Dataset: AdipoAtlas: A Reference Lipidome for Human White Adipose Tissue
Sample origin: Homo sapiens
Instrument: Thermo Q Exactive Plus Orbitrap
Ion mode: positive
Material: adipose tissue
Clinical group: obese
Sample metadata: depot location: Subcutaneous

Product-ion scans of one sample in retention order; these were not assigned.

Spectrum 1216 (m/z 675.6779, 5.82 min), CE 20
strong (>30%): 59.050 71.093 117.091 175.133 184.073
medium (5-30%): 57.034 71.096 87.045 90.092 99.081 101.097 108.086 115.076 133.086 157.122 176.137 233.175 619.397
weak (<5%): 60.053 118.094 124.081 164.921

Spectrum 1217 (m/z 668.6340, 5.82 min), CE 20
strong (>30%): 59.050 283.263 311.294
medium (5-30%): 57.034 87.045 99.081 101.096 108.086 115.075 117.091 175.133 199.133 233.174
weak (<5%): 60.056 90.901 157.122 215.128 291.216 331.179 385.344 397.295 465.345

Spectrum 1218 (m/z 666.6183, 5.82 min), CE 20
strong (>30%): 59.050 117.091 311.294 497.273 498.276 553.335 554.338 610.401
medium (5-30%): 57.034 115.076 115.087 175.133 233.175 466.385 496.270 552.332 609.397
weak (<5%): 60.053 87.045 101.097 351.301 352.303

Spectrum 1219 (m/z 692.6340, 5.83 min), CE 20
strong (>30%): 59.050 87.045 117.091 175.133 184.073 551.502
medium (5-30%): 57.034 73.029 89.060 115.076 115.087 133.086 145.857 205.107 233.175 291.215 377.316 378.319 395.330 535.317 641.821 690.105

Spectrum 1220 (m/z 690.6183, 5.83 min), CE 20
strong (>30%): 59.050 117.091 184.073
medium (5-30%): 57.034 73.029 87.045 99.081 101.096 108.086 115.076 133.086 171.138 175.133 185.077 233.174 549.487
weak (<5%): 89.060 157.122 166.128 168.106 291.216 452.413

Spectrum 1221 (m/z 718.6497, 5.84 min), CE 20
strong (>30%): 59.050 117.091 175.133
medium (5-30%): 57.034 87.045 99.081 101.097 108.086 115.076 157.122 233.175 291.216 577.518
weak (<5%): 60.053 118.095 137.107 166.128 176.136 184.073 195.148 234.178 349.258

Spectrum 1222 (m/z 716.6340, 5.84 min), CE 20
strong (>30%): 59.050 101.060 117.091 175.133 575.504
medium (5-30%): 57.034 73.029 87.045 89.060 99.080 101.096 108.087 115.076 130.159 133.086 146.094 157.122 161.118 175.118 177.112 184.074 233.175

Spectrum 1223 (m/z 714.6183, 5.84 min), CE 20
strong (>30%): 59.050 117.091
medium (5-30%): 57.034 87.045 99.081 101.060 101.097 108.086 115.076 157.123 175.133 233.175 291.217
weak (<5%): 81.071 118.095 137.107 166.127 176.137 195.149 227.201 349.260 407.300

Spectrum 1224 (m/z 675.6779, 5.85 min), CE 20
strong (>30%): 59.050 117.091 175.133 184.073
medium (5-30%): 57.034 87.044 99.081 101.097 108.086 115.076 118.094 133.086 157.122 233.174 234.177 291.217
weak (<5%): 89.060 137.107 339.939 349.256 357.788 606.882

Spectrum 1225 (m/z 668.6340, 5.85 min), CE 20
strong (>30%): 59.050 283.263 311.295
medium (5-30%): 57.034 71.090 71.095 71.097 87.045 101.096 115.076 117.092 175.133 199.133 233.175
weak (<5%): 89.060 99.081 133.086 157.123 215.128 369.302 383.316 385.346

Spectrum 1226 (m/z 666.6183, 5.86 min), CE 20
strong (>30%): 59.050 117.091 311.294 498.276 553.335 554.338 610.401
medium (5-30%): 57.034 115.075 115.087 175.133 233.175 351.300 352.304 466.391 496.271 497.272 552.334 609.398
weak (<5%): 99.081 101.097 133.086

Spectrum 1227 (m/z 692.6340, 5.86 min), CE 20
strong (>30%): 59.050 117.091 175.133 184.073 377.316 551.503
medium (5-30%): 57.034 73.029 87.045 89.060 115.075 115.087 133.086 227.201 233.174 269.248 277.217 354.411 378.315 395.326 432.489 577.522

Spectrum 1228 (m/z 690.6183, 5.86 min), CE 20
strong (>30%): 59.050 117.091 184.073
medium (5-30%): 57.034 87.045 89.060 99.081 101.097 115.076 118.094 133.086 157.122 171.138 175.133 185.077 233.175 291.217 361.027 549.488
weak (<5%): 137.107 363.024 550.513

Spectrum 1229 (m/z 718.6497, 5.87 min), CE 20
strong (>30%): 59.050 117.091 175.133
medium (5-30%): 57.034 87.045 99.081 101.096 108.086 115.076 157.122 184.073 233.175 291.216 577.518
weak (<5%): 60.053 118.094 137.107 166.127 176.136 195.148 234.179 349.259

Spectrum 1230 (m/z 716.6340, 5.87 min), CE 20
strong (>30%): 59.050 101.060 117.091 175.133 575.503
medium (5-30%): 50.958 57.034 73.029 80.055 87.045 87.062 89.060 101.096 103.076 111.129 115.075 133.086 153.100 177.112 184.073 233.175 336.943

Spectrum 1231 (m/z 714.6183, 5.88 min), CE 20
strong (>30%): 59.050 117.091 175.133
medium (5-30%): 57.034 87.045 99.081 101.097 108.086 115.076 133.086 157.122 227.201 233.175 255.231 291.216
weak (<5%): 73.029 81.071 89.060 101.060 118.094 195.149 283.262

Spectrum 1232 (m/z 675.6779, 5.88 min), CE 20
strong (>30%): 59.050 117.091 175.133 184.073
medium (5-30%): 57.034 87.045 99.081 101.096 115.076 118.095 133.086 157.123 233.175 234.178
weak (<5%): 60.054 89.060 108.086 176.136 177.112 262.197 291.216 413.828

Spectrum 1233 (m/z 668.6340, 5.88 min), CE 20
strong (>30%): 59.050 283.263 311.294
medium (5-30%): 57.034 60.057 87.045 99.081 115.076 117.091 175.134 199.133 233.175 291.216 385.346
weak (<5%): 101.097 108.086 133.086 137.107 173.117 215.128 253.190 369.302

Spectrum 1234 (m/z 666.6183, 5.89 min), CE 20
strong (>30%): 59.050 311.294 497.271 553.335 554.338 610.401
medium (5-30%): 57.034 71.091 71.095 115.076 115.087 117.091 175.133 233.175 351.300 352.304 370.316 466.388 496.267 498.276 552.334 609.398

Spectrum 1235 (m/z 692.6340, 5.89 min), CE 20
strong (>30%): 59.050 73.029 115.087 117.092 184.073 378.320 551.503
medium (5-30%): 57.035 85.888 87.045 89.061 99.081 115.076 133.086 175.133 177.113 233.174 283.265 354.142 362.864 377.315 463.019

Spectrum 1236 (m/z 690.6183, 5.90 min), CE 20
strong (>30%): 59.050 117.091 175.133 184.073
medium (5-30%): 57.034 60.053 73.029 87.045 99.081 101.096 108.086 115.076 133.086 157.122 171.138 177.113 185.076 233.175 291.219 549.489 575.506
weak (<5%): 397.337

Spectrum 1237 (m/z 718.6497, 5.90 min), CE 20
strong (>30%): 59.050 117.091 175.133
medium (5-30%): 57.034 87.045 99.081 101.097 108.086 115.076 157.123 184.073 233.175 291.217 577.519
weak (<5%): 60.053 118.095 137.107 166.127 176.136 224.169 234.178 349.258

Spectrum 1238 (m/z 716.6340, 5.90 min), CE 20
strong (>30%): 59.050 101.060 117.091 575.503
medium (5-30%): 57.034 73.029 83.086 87.045 89.060 101.096 108.086 115.076 116.084 124.081 131.089 133.086 175.115 175.133 177.112 184.073 233.175 621.349

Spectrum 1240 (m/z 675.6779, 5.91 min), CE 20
strong (>30%): 59.050 117.091 175.133
medium (5-30%): 57.034 87.045 99.081 101.097 108.086 115.076 157.122 184.074 233.175 291.216
weak (<5%): 60.053 89.060 118.095 133.086 164.921 176.136 367.265 425.312 483.355

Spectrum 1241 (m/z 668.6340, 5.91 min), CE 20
strong (>30%): 59.050 117.091 283.263 311.295
medium (5-30%): 57.034 60.056 87.045 99.081 101.097 108.086 115.075 166.128 175.133 199.132 233.174 311.260
weak (<5%): 157.123 176.136 240.110 291.216 311.330 360.207

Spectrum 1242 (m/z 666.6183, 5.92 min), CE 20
strong (>30%): 59.050 117.091 311.294 497.272 498.276 553.335 554.338 609.398 610.400
medium (5-30%): 57.034 115.076 115.087 175.133 233.175 351.302 352.304 466.390 496.269 552.329
weak (<5%): 99.081 133.087 554.252

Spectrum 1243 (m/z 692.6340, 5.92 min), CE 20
strong (>30%): 59.050 71.091 117.091 184.074
medium (5-30%): 57.034 71.095 73.029 87.045 89.060 115.076 115.087 133.086 175.133 181.056 233.173 255.233 277.215 299.031 377.317 378.317 395.329 551.506

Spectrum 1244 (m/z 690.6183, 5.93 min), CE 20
strong (>30%): 59.050 117.091 175.133 184.073
medium (5-30%): 57.034 73.029 87.045 99.081 101.096 115.076 124.081 133.086 157.122 171.139 175.118 176.137 185.077 221.138 233.175 349.262 393.348 549.490

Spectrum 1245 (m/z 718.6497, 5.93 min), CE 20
strong (>30%): 59.050 117.091 175.133
medium (5-30%): 57.034 87.045 99.081 101.097 108.086 115.076 157.122 184.073 233.175 291.217 577.519
weak (<5%): 97.065 118.095 137.107 166.128 176.136 195.149 224.170 349.260

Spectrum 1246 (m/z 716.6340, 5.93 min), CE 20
strong (>30%): 59.050 101.060 117.091 175.133 575.503
medium (5-30%): 57.034 70.923 87.045 89.060 102.068 108.086 111.920 115.076 124.081 133.086 146.094 177.112 184.073 190.121 233.175 270.768 305.018
